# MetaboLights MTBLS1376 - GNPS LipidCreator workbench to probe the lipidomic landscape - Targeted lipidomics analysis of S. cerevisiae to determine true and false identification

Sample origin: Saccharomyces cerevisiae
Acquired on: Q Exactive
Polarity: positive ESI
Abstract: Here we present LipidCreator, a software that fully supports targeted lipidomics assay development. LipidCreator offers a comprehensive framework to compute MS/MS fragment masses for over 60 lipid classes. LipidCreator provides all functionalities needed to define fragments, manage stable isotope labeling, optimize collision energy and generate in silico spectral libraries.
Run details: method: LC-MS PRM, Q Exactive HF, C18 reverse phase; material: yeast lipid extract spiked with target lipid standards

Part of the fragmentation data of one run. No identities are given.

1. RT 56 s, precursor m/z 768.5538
58.0760|46, 70.9376|41, 78.9440|49, 85.9180|39, 183.1240|55, 185.7907|46, 198.9954|43, 216.2292|46, 222.8612|44, 362.3352|51, 376.8490|999, 384.3828|53, 394.8594|320, 474.8267|756, 712.7628|96

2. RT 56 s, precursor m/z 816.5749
64.9352|56, 70.8763|67, 71.0483|62, 97.1132|53, 193.0728|49, 211.9863|550, 211.9994|999, 272.2849|50, 461.2798|73, 522.7345|219, 540.8289|55, 592.9772|57, 801.9883|58

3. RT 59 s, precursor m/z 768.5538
80.9679|50, 117.0482|51, 180.7790|64, 184.1644|49, 376.8488|999, 394.8587|218, 474.8258|758, 573.5298|55, 606.2468|59, 712.6373|88, 712.6964|71

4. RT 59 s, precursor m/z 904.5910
101.9762|38, 207.8753|32, 267.3063|39, 414.8025|361, 448.6644|34, 512.7795|999, 571.7209|33, 610.7524|36, 712.7454|139, 741.4555|39, 902.5332|34

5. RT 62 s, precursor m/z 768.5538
153.9264|62, 211.2199|62, 364.0571|65, 376.8485|999, 394.8589|89, 474.8257|842, 508.1683|61, 712.7565|262

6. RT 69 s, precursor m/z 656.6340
133.9332|50, 211.9338|132, 211.9434|999, 211.9591|527, 211.9710|380, 211.9814|497, 211.9907|444, 212.0000|243, 258.1339|60, 283.9478|58, 369.9166|58

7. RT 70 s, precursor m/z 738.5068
73.9611|47, 89.1212|43, 149.9326|40, 193.1235|42, 211.9255|50, 211.9506|999, 211.9636|164, 211.9747|217, 211.9839|291, 211.9930|260, 212.0019|142, 356.1113|37, 405.9536|43, 417.8083|52, 639.4692|45, 651.2309|41, 726.0953|47

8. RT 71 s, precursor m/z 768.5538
57.9704|54, 119.0316|50, 211.9162|58, 211.9366|271, 211.9517|999, 211.9829|324, 388.7862|47, 484.2795|52, 539.3014|52

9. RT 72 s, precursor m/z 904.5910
103.8951|30, 119.1017|28, 120.9669|145, 165.8531|28, 218.9430|999, 287.3117|31, 316.9204|236, 414.8963|129, 712.6501|78, 712.7143|31, 725.4396|33, 771.0711|35

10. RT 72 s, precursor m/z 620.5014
113.9932|38, 211.9470|999, 211.9894|272, 283.2941|41, 432.8832|50, 558.2983|45

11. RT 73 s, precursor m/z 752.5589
57.9478|38, 125.1470|38, 132.1006|39, 140.0252|50, 141.1715|36, 145.8257|44, 166.0009|40, 211.9442|999, 211.9578|213, 211.9674|240, 211.9767|211, 211.9854|242, 211.9943|183, 212.0030|81, 258.2670|38, 290.7879|37, 352.6668|50, 432.3088|45

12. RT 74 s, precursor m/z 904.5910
109.1344|25, 120.9667|136, 141.1344|27, 189.2071|30, 218.9430|999, 219.1678|29, 264.8713|31, 266.2482|28, 316.9200|188, 414.8955|68, 480.7497|36, 712.6809|118, 845.4368|32

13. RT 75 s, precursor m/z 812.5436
96.1083|39, 136.8184|48, 211.9492|999, 211.9618|132, 211.9719|205, 211.9812|223, 211.9899|219, 211.9989|139, 212.0082|55, 355.7151|35, 412.9370|41, 414.1726|38, 475.4184|39, 644.9335|44, 752.2640|41

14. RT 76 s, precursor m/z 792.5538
103.8865|51, 126.1234|45, 211.9347|337, 211.9500|999, 211.9619|285, 211.9729|281, 211.9820|357, 211.9911|281, 212.0000|124, 247.2671|53, 252.7314|47, 287.2247|51, 400.8997|73, 596.7137|490, 718.6565|53

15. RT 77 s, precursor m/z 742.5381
66.9400|40, 81.0124|40, 85.0456|40, 204.0343|45, 211.9462|999, 211.9595|169, 211.9696|211, 211.9786|223, 211.9877|226, 211.9965|152, 277.2529|39, 476.3395|39, 480.5669|48, 505.0156|40, 533.5969|42, 542.2394|52

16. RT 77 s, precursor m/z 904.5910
83.9304|41, 120.9663|61, 218.9430|999, 221.7508|45, 222.9791|47, 231.7656|48, 279.6983|50, 316.9200|97, 414.8956|198, 554.4559|49, 558.3885|50, 712.6682|194, 725.9619|47

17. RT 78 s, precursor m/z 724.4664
133.0861|56, 186.9312|58, 211.9357|770, 211.9514|999, 211.9629|369, 211.9739|472, 211.9830|484, 211.9922|372, 212.0019|86, 259.8698|65, 282.9837|58, 289.0385|60, 350.8961|95, 483.4384|70, 570.7751|67

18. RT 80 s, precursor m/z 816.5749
62.9179|61, 67.9462|55, 79.0897|55, 94.0554|55, 111.0717|58, 155.1479|62, 211.9292|176, 211.9377|999, 211.9528|690, 211.9636|336, 211.9735|445, 211.9829|439, 211.9917|276, 212.0008|129, 222.8201|60, 399.1752|57, 502.7760|60, 578.3516|57

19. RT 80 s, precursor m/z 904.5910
65.0509|33, 81.9175|28, 120.9663|122, 126.0759|35, 130.1057|32, 143.0890|31, 154.0646|31, 218.9430|999, 269.1390|34, 316.9196|190, 322.3758|34, 404.0587|32, 414.8960|71, 505.3074|31, 711.8527|136

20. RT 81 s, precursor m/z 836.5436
104.0841|41, 211.9424|999, 211.9565|223, 211.9668|259, 211.9761|270, 211.9849|286, 211.9937|190, 212.0028|74, 302.2299|54, 384.7769|41, 641.5184|50, 644.5297|42

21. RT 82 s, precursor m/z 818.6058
125.0948|38, 192.8143|45, 198.7726|40, 211.9207|48, 211.9309|186, 211.9455|999, 211.9578|200, 211.9686|242, 211.9780|277, 211.9866|261, 211.9959|172, 304.1816|44, 308.1886|43, 341.9211|43, 386.6590|41, 789.5540|45

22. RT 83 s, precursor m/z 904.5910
83.0275|45, 116.9111|44, 120.9666|86, 153.1204|48, 218.9430|999, 259.1557|50, 266.1839|59, 316.9200|194, 348.9516|44, 368.4346|46, 414.8955|63, 642.5490|47, 712.7631|102

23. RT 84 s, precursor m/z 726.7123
90.9088|42, 178.8664|40, 181.2202|43, 211.9334|282, 211.9486|999, 211.9604|227, 211.9710|232, 211.9799|303, 211.9890|235, 211.9978|147, 375.7383|48, 457.3763|47, 508.6777|50, 538.8835|43

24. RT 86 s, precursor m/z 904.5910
64.8823|61, 68.9348|56, 120.9664|115, 121.0011|58, 125.8324|70, 182.7998|59, 218.9430|999, 242.1513|58, 316.9198|206, 712.7605|143, 712.8294|119, 837.9075|72

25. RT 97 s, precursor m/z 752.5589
52.9726|45, 73.9883|47, 128.1561|59, 211.9695|489, 211.9825|999, 292.3115|57, 305.8036|50, 473.2617|54, 642.2427|49

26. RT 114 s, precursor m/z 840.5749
110.0888|35, 116.1433|34, 129.9765|45, 147.9255|38, 155.0196|37, 188.0205|42, 211.9605|156, 211.9726|999, 220.0401|41, 372.0504|36, 585.7766|45, 629.5884|43, 819.0737|43, 820.5589|43

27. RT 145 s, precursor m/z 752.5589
55.9587|31, 63.0261|36, 63.0303|34, 71.0488|33, 102.8671|31, 195.7670|36, 211.9639|999, 218.2732|35, 224.9458|34, 262.9066|422, 315.1826|34, 360.8833|220

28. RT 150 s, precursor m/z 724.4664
68.9486|53, 119.0486|50, 170.2069|53, 211.9575|999, 211.9703|656, 250.0197|66, 407.8670|61

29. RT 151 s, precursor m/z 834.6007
59.9220|48, 63.0755|58, 68.0188|46, 79.1064|44, 150.8403|56, 211.9540|580, 211.9667|999, 245.9895|62, 313.1774|52, 488.2433|68, 557.1004|55, 618.7979|60

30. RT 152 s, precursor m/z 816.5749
67.0129|44, 70.9878|56, 77.0852|48, 91.0827|43, 93.8783|40, 138.0631|46, 211.9395|52, 211.9548|312, 211.9673|999, 294.7515|45, 760.6057|52

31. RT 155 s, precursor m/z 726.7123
57.9756|47, 58.8987|51, 105.0364|51, 184.0574|54, 211.8887|58, 211.9228|70, 211.9539|860, 211.9665|999, 460.4104|51, 569.4524|56, 638.4583|53

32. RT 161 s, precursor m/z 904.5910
72.0116|36, 121.1388|47, 156.8493|38, 211.9526|234, 211.9651|999, 218.9433|298, 350.8281|40, 377.9639|38, 387.7641|48, 407.6674|45, 414.8007|55, 512.7781|209, 698.6292|44, 714.7086|47

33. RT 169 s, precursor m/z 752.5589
63.0658|39, 211.9579|999, 255.7900|38, 262.9068|527, 360.8828|376, 380.9807|38, 493.4532|35

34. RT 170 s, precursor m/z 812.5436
108.8705|40, 155.1116|40, 211.9619|999, 318.9609|40, 401.6500|40, 518.7933|38, 542.9756|40, 651.3715|36, 775.4988|49

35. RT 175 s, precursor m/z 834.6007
73.8784|37, 85.0237|40, 88.8841|47, 96.0483|40, 211.9499|183, 211.9623|999, 263.0837|40, 264.0470|43, 312.0371|38, 365.0119|40, 406.2904|47, 487.4290|47, 491.1190|37, 547.2542|41, 773.5568|47, 817.9756|47

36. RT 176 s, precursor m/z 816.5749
83.0328|37, 93.0046|42, 194.8854|53, 211.9487|249, 211.9613|999, 228.8953|40, 287.1865|51, 303.7809|43, 434.8788|44, 472.6882|49, 504.7006|51, 561.5534|49, 581.5074|45

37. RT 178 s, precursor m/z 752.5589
64.9526|51, 64.9846|64, 65.0360|69, 77.1108|52, 121.1579|63, 184.0739|70, 262.9069|999, 274.9622|56, 282.0710|55, 360.8841|767, 414.4300|58, 458.7679|72, 468.2132|52, 516.4606|56, 517.2735|53, 545.8547|55, 589.6179|51, 711.9164|252

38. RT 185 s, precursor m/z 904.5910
117.9316|41, 123.9698|50, 211.9525|999, 211.9654|224, 218.9427|362, 316.9206|72, 334.8808|50, 349.2744|44, 414.8036|162, 512.7792|310, 558.7022|46, 668.6802|48

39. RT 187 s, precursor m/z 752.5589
65.0583|64, 65.0660|62, 159.0938|54, 170.9261|58, 184.0732|300, 236.8821|56, 237.8200|59, 241.2592|53, 245.8548|52, 262.9068|999, 305.7190|59, 346.7702|68, 360.8840|923, 379.0333|66, 423.3082|59, 506.0889|69, 611.7829|62, 712.6008|270

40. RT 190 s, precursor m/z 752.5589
118.9195|46, 123.1237|47, 184.0735|205, 236.9114|51, 262.9070|999, 278.3323|52, 321.1283|56, 360.8839|641, 407.9764|53, 458.8478|59, 598.5883|49, 712.4544|93, 732.0159|53

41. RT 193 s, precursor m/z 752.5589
77.9172|33, 89.0034|36, 92.0325|31, 114.0435|34, 140.9795|30, 184.0737|69, 211.9567|999, 262.9069|663, 354.6646|33, 360.8839|602, 545.8400|30

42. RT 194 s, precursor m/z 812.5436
74.9362|34, 131.9892|39, 172.9444|40, 181.0056|34, 184.0745|42, 211.9521|999, 211.9647|136, 246.0221|43, 277.8839|36, 345.3475|37, 355.3928|46, 518.7905|176, 721.6976|44

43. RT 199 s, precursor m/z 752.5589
56.9250|46, 65.0206|47, 77.0262|53, 81.9092|51, 96.0939|59, 129.0436|50, 184.0736|202, 256.0704|55, 262.9067|999, 360.8837|856, 421.7451|58, 422.8922|52, 458.7672|92, 712.6153|209

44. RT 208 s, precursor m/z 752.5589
180.0250|54, 184.0735|392, 240.8701|52, 247.2051|50, 259.8228|58, 262.9070|999, 269.8675|63, 306.9378|59, 331.2159|53, 350.9203|51, 360.8838|833, 474.7977|67, 712.6901|136

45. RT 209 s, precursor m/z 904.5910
68.8825|42, 151.8246|45, 183.8162|43, 211.9155|61, 211.9276|81, 211.9513|999, 211.9640|401, 218.9429|274, 339.2254|44, 414.8023|75, 512.7791|405, 597.3110|45

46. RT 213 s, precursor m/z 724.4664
64.9762|47, 168.8963|52, 184.0732|999, 400.7400|59, 521.8059|54, 528.7447|86, 545.7310|51, 713.2594|113

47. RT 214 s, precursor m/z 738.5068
64.0909|59, 100.9560|54, 168.8148|55, 184.0732|84, 211.9009|86, 211.9210|388, 211.9464|764, 211.9584|999, 273.1794|78, 273.1993|52, 285.1536|58, 317.3218|62, 341.1412|54, 434.2739|52, 460.4517|51, 562.2199|51, 722.3812|58

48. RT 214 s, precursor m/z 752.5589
65.0210|41, 65.0359|37, 184.0732|456, 208.9605|38, 252.1166|41, 262.9068|999, 333.2248|44, 360.8836|805, 376.6620|36, 393.9873|39, 400.0725|37, 556.7460|46, 566.9655|38, 670.4088|51, 679.4426|38, 712.4437|83, 712.5128|67, 745.5656|43

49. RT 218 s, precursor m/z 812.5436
99.1362|41, 164.9937|51, 190.1315|43, 211.9109|93, 211.9149|142, 211.9358|285, 211.9438|339, 211.9535|999, 304.7001|48, 335.1835|47, 342.1795|58, 426.2743|58, 484.2223|50, 518.7872|187, 581.1857|44

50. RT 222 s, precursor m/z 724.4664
74.9981|59, 140.9614|55, 180.1566|51, 184.0734|452, 211.8978|101, 211.9221|431, 211.9426|639, 211.9544|999, 264.0032|52, 357.9677|60, 502.7793|55, 705.5872|53

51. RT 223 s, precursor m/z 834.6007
71.0879|43, 78.0113|61, 84.0776|51, 110.0588|49, 110.9456|51, 145.9179|47, 208.7986|47, 211.9059|265, 211.9098|264, 211.9305|317, 211.9498|999, 211.9616|561, 252.9415|47, 294.1093|60, 540.7681|57, 550.5270|53, 558.2469|50

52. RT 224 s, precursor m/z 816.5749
143.0403|48, 211.8999|168, 211.9210|470, 211.9411|548, 211.9528|999, 211.9648|289, 228.0470|62, 231.7986|55, 358.6646|51, 365.3976|58, 673.0886|53, 739.0956|57

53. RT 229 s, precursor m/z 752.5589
65.0658|47, 87.9178|48, 108.1364|56, 184.0730|448, 203.7608|50, 229.1533|45, 262.9070|999, 304.0507|46, 349.8667|50, 354.8983|53, 360.8837|846, 390.8771|56, 596.8695|60, 621.2220|65, 670.4061|91, 712.7687|174, 712.8323|66

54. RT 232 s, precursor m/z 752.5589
100.9856|40, 107.0214|39, 112.0134|33, 116.8642|40, 184.0732|273, 242.8782|42, 262.9069|999, 313.3557|38, 360.8834|759, 458.7664|55, 467.8335|37, 474.7792|46, 670.4020|58, 712.6795|82, 712.7406|63

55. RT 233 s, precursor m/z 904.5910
104.9774|66, 114.8506|70, 134.1413|64, 211.8889|58, 211.9097|617, 211.9290|451, 211.9447|999, 211.9558|869, 211.9653|116, 218.9426|122, 297.0229|60, 297.9684|70, 367.7746|76, 414.8040|296, 468.3805|67, 512.7791|707, 548.5058|60, 585.5957|84

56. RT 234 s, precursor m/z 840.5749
191.2129|62, 211.8820|51, 211.8972|304, 211.9175|678, 211.9381|387, 211.9497|999, 211.9606|600, 211.9745|90, 231.2516|58, 261.7504|78, 267.8841|60, 365.2630|65, 475.4254|58, 563.2493|70, 728.4898|68

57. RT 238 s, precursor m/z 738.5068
77.9668|59, 78.0384|55, 176.8891|53, 211.8947|138, 211.9153|485, 211.9391|503, 211.9510|999, 211.9632|278, 235.1015|54, 283.0189|75, 375.9523|53, 432.7873|55, 466.3323|66, 478.3206|103, 483.5316|53, 618.5833|56, 621.3847|54, 690.4287|54

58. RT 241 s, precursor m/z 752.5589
53.0289|33, 76.9106|31, 84.0734|32, 122.0092|33, 136.8644|34, 184.0738|50, 211.8953|68, 211.9208|293, 211.9430|503, 211.9548|624, 262.9068|999, 297.7864|45, 360.8838|711, 447.7270|34, 458.7686|43, 458.8539|35, 556.7450|51

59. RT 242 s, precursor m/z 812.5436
65.0702|52, 66.9631|55, 108.0260|57, 195.1708|60, 205.8944|60, 211.8793|60, 211.9023|248, 211.9223|437, 211.9277|357, 211.9443|999, 211.9560|763, 308.2722|58, 343.9694|60, 464.3265|55, 518.7881|284, 522.0490|75, 631.0989|58, 673.9927|66

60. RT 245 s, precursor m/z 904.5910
65.0917|72, 112.9028|61, 152.8515|55, 218.9427|131, 414.8025|365, 512.7803|999, 712.6010|129, 712.6677|113, 902.7959|71

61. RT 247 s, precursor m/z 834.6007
211.8897|62, 211.9125|379, 211.9373|369, 211.9489|999, 211.9610|263, 211.9800|49, 440.2303|50, 447.9664|47, 562.1977|49, 611.2164|50, 764.3611|49, 780.6746|53

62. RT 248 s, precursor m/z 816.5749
74.0485|53, 77.9694|54, 168.8886|61, 203.9584|60, 211.8929|81, 211.9160|427, 211.9386|434, 211.9501|999, 211.9621|245, 217.0919|53, 288.9752|50, 446.8520|58, 506.7636|50, 587.5594|63, 606.1835|51

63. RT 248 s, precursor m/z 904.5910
67.9598|55, 91.8786|55, 134.0632|50, 205.9355|57, 218.9434|59, 255.2373|51, 310.2269|63, 407.9670|56, 414.8033|228, 512.7799|999, 542.9030|63, 711.7345|230

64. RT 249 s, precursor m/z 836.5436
77.9117|41, 130.1189|56, 211.8856|56, 211.9105|287, 211.9144|304, 211.9381|489, 211.9499|999, 211.9614|135, 216.8078|51, 277.1494|49, 309.9390|54, 389.3149|48, 421.9648|50, 472.6611|52, 586.3345|48, 650.2876|51, 671.3348|54

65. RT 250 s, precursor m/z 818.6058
63.0820|41, 128.1503|48, 184.0723|45, 211.8943|53, 211.9018|61, 211.9316|88, 211.9404|410, 211.9525|999, 270.2010|41, 314.0990|47, 385.2655|48, 483.8391|44, 524.8078|483

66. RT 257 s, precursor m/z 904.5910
63.0520|42, 129.1653|34, 211.9486|999, 218.9428|59, 414.8019|230, 488.8864|42, 512.7802|477, 651.6576|34

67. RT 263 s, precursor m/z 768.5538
63.0236|33, 70.9280|37, 211.9460|999, 376.8480|482, 394.8594|126, 474.8261|313, 531.8965|41, 551.5259|30

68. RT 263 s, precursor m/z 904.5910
64.9183|72, 65.0965|60, 70.8903|69, 128.9769|55, 218.9436|132, 268.8867|59, 370.8519|64, 373.2242|61, 414.8018|328, 512.7791|999, 712.5929|136

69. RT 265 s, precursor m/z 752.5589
55.9790|28, 58.0129|29, 71.9654|35, 78.0393|32, 106.0101|31, 153.1409|29, 184.0736|47, 211.9454|926, 216.8945|35, 262.9068|999, 301.1005|32, 332.0458|33, 360.8838|809, 458.7683|55, 556.7441|119

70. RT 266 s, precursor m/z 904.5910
108.0795|54, 133.0624|54, 201.8852|57, 218.9427|73, 293.2520|51, 308.9658|54, 355.1562|60, 393.3615|53, 414.8029|332, 431.2446|52, 512.7798|999, 712.6186|115, 752.3066|63

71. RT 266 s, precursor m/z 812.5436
58.8916|40, 71.0422|54, 104.9896|45, 153.0361|41, 190.0531|40, 200.1212|43, 203.9108|46, 211.9431|999, 211.9559|192, 518.7886|274, 521.2692|45, 554.8690|46, 804.2599|43

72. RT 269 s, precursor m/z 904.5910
64.9282|51, 65.0461|51, 108.1350|49, 131.1546|58, 149.9616|58, 179.0143|51, 218.2747|60, 414.8028|304, 512.7794|999, 712.5888|214, 820.2510|59

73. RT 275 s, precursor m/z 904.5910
97.9457|45, 104.8529|56, 218.9436|80, 220.9823|60, 241.2628|55, 367.7245|61, 414.8030|291, 512.7800|999, 712.7163|121

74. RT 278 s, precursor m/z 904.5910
65.0211|54, 171.9854|52, 188.9181|53, 218.9429|71, 408.4576|56, 414.8028|355, 498.7630|55, 509.8462|58, 512.7802|999, 522.0065|63, 540.5938|55, 625.4853|57, 656.6518|65, 712.7560|178
